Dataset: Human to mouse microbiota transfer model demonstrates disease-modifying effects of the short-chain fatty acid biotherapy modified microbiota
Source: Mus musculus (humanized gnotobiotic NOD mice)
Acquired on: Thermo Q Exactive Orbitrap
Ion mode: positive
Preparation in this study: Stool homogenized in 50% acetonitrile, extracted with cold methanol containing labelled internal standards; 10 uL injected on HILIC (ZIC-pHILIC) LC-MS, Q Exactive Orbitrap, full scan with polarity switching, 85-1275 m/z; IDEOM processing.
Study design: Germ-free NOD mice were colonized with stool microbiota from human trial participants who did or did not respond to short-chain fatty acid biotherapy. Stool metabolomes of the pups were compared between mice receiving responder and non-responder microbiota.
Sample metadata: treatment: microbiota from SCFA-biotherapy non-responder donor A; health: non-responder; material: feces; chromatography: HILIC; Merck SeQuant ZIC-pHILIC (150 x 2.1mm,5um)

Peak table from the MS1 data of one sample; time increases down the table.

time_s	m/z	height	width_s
729	301.1522	1.2e6	21
729	363.1407	4.7e6	17
729	325.1007	3.5e6	16
729	304.1036	2.6e6	60
729	343.1444	1.3e6	6
730	242.1141	5.6e6	36
730	279.1320	2.9e6	17
730	218.1388	2.8e6	27
730	204.0984	2.4e6	22
730	211.1447	1.5e6	17
730	403.2302	1.4e6	15
731	173.0427	3.9e6	26
731	345.2252	3.4e6	25
731	247.0798	2.4e6	21
731	226.1190	1.3e6	27
731	195.0247	1.2e6	14
732	397.1364	4.1e6	17
732	181.0977	1.8e6	12
732	369.2025	1.3e6	18
732	310.1137	1.2e6	30
733	318.0813	4.8e6	21
733	273.1182	2.2e6	19
733	423.2249	1.5e6	20
733	387.1777	1.2e6	17
734	271.1410	3.5e6	15
734	339.1177	1.5e6	33
734	352.1521	1.4e6	24
734	163.0606	1.2e6	34
735	296.1135	3.3e6	20
735	310.1294	2.1e6	28
735	225.1242	1.6e6	30
736	203.1396	4.1e6	15
736	289.1531	4.1e6	17
736	344.1343	2.1e6	24
736	147.0768	1.9e6	17
736	341.1466	1.8e6	8
737	332.1706	2.9e6	28
737	375.2234	2.4e6	23
737	404.1663	1.5e6	27
737	225.0742	1.4e6	24
738	371.1947	5.9e6	16
738	291.1554	3.5e6	23
738	286.1421	2.6e6	20
738	254.1503	2.4e6	15
738	411.0574	2.2e6	56
738	355.1622	1.8e6	29
738	228.0332	1.8e6	20
738	402.2462	1.6e6	19
739	320.1339	3.5e6	28
739	248.1248	1.9e6	23
739	317.1348	1.4e6	60
739	282.1195	1.3e6	52
739	442.1921	1.2e6	30
739	339.1542	3.4e6	24
739	224.1287	2.3e6	20
739	364.1610	1.5e6	19
740	371.1445	5.5e6	24
740	240.0977	2.0e6	41
740	407.1055	1.7e6	33
740	222.0768	1.6e6	26
740	302.1224	1.5e6	18
741	241.1297	4.8e6	19
741	316.1520	1.5e6	19
741	383.0432	1.3e6	19
742	389.2393	4.1e6	25
742	203.0534	4.0e6	24
742	304.1527	3.8e6	29
742	340.1620	2.4e6	15
742	317.0845	1.7e6	38
742	391.1830	1.7e6	24
743	280.1046	5.6e6	32
743	274.1402	4.9e6	17
743	119.0898	3.6e6	15
743	257.1133	2.9e6	24
743	248.1499	2.3e6	15
743	207.0981	1.3e6	29
744	258.0974	6.1e6	44
744	288.1905	5.0e6	14
744	219.1175	3.7e6	20
744	309.1299	1.9e6	15
744	517.2993	1.8e6	10
744	225.1347	1.3e6	18
744	246.1234	1.2e6	15
745	291.1187	2.0e6	26
745	300.1064	1.8e6	64
746	336.0670	4.5e6	21
746	234.1343	4.2e6	22
746	328.1385	3.3e6	19
746	226.0713	3.2e6	32
746	247.1407	3.0e6	14
746	372.1443	2.7e6	21
746	341.1345	2.1e6	46
746	284.1251	2.0e6	20
746	411.1379	2.0e6	18
746	275.1606	2.0e6	17
746	279.1191	1.8e6	12
746	195.0769	1.7e6	10
746	245.1499	1.2e6	33
747	345.1644	4.4e6	16
747	409.1820	4.2e6	15
747	605.1814	2.4e6	15
747	385.1610	1.4e6	31
748	214.0714	4.1e6	69
748	345.1294	3.7e6	29
748	263.1242	1.7e6	19
748	231.1707	1.3e6	13
748	430.1565	1.3e6	15
748	397.1617	1.2e6	57
749	216.1236	5.7e6	17
749	148.0971	3.5e6	24
749	152.0571	2.9e6	15
749	180.1024	2.7e6	12
749	211.1068	2.3e6	15
749	253.1549	2.1e6	13
749	402.1512	1.6e6	12
750	374.2401	3.9e6	32
750	152.0766	2.0e6	10
750	229.0813	1.2e6	20
751	271.1015	2.7e6	37
751	385.1222	1.5e6	20
751	222.0878	1.2e6	47
752	367.1500	2.7e6	26
752	222.1340	2.5e6	17
752	262.0926	2.2e6	36
752	228.1348	1.5e6	15
753	306.1591	4.4e6	16
753	257.1375	2.6e6	26
753	316.1012	1.6e6	27
753	199.0710	1.3e6	17
753	268.1046	1.3e6	33
753	219.1067	1.3e6	35
754	343.1634	4.0e6	21
754	168.0659	1.4e6	15
754	309.1085	1.2e6	35
755	116.0576	4.6e6	6
755	244.0815	4.0e6	61
755	565.1557	2.9e6	24
755	379.2076	2.0e6	24
755	329.1839	1.9e6	24
755	183.0963	1.7e6	29
755	366.1305	1.4e6	20
755	349.1607	1.3e6	42
755	160.0608	1.3e6	25
756	294.1191	3.4e6	29
756	273.0020	1.4e6	15
757	138.0527	4.1e6	18
757	200.1762	1.9e6	14
757	513.2676	1.6e6	29
758	222.0977	4.9e6	33
758	701.4936	1.7e6	134
758	363.1770	1.6e6	25
758	217.1552	1.6e6	15
758	324.1150	1.5e6	13
758	473.2844	1.4e6	37
758	117.0682	4.1e6	14
758	176.1285	3.9e6	14
758	224.0556	2.2e6	16
758	427.2447	1.5e6	12
758	333.1658	1.3e6	8
758	322.1889	1.2e6	8
759	450.1242	3.3e6	23
759	173.0925	3.0e6	36
759	379.1715	2.2e6	18
759	361.2084	2.0e6	25
759	230.0776	1.4e6	15
760	162.0553	3.0e6	17
760	383.1537	2.5e6	28
760	327.1558	2.1e6	33
760	200.0275	1.4e6	12
760	160.0350	1.3e6	14
760	279.1014	1.3e6	24
760	314.1365	1.2e6	12
761	116.0597	5.0e6	15
761	472.2810	4.1e6	43
761	268.0926	4.0e6	32
761	116.0878	2.9e6	15
761	116.1022	2.4e6	18
761	197.1008	2.3e6	13
761	284.0992	2.3e6	12
761	229.1551	1.5e6	16
761	387.1765	1.4e6	29
761	190.1187	1.3e6	7
761	354.0579	1.2e6	13
761	440.1762	1.2e6	12
761	411.2605	1.2e6	24
762	246.0376	1.4e6	16
762	327.1916	1.4e6	22
762	195.1136	1.2e6	13
763	301.1520	1.3e6	23
764	116.0550	5.6e6	4
764	224.0923	3.6e6	20
764	340.1873	2.3e6	15
764	247.1656	2.2e6	23
765	375.1403	2.0e6	34
765	125.0429	1.8e6	15
765	252.0864	1.5e6	48
766	189.0875	3.5e6	16
766	347.2293	3.2e6	60
766	219.1344	2.2e6	23
766	331.1499	1.5e6	19
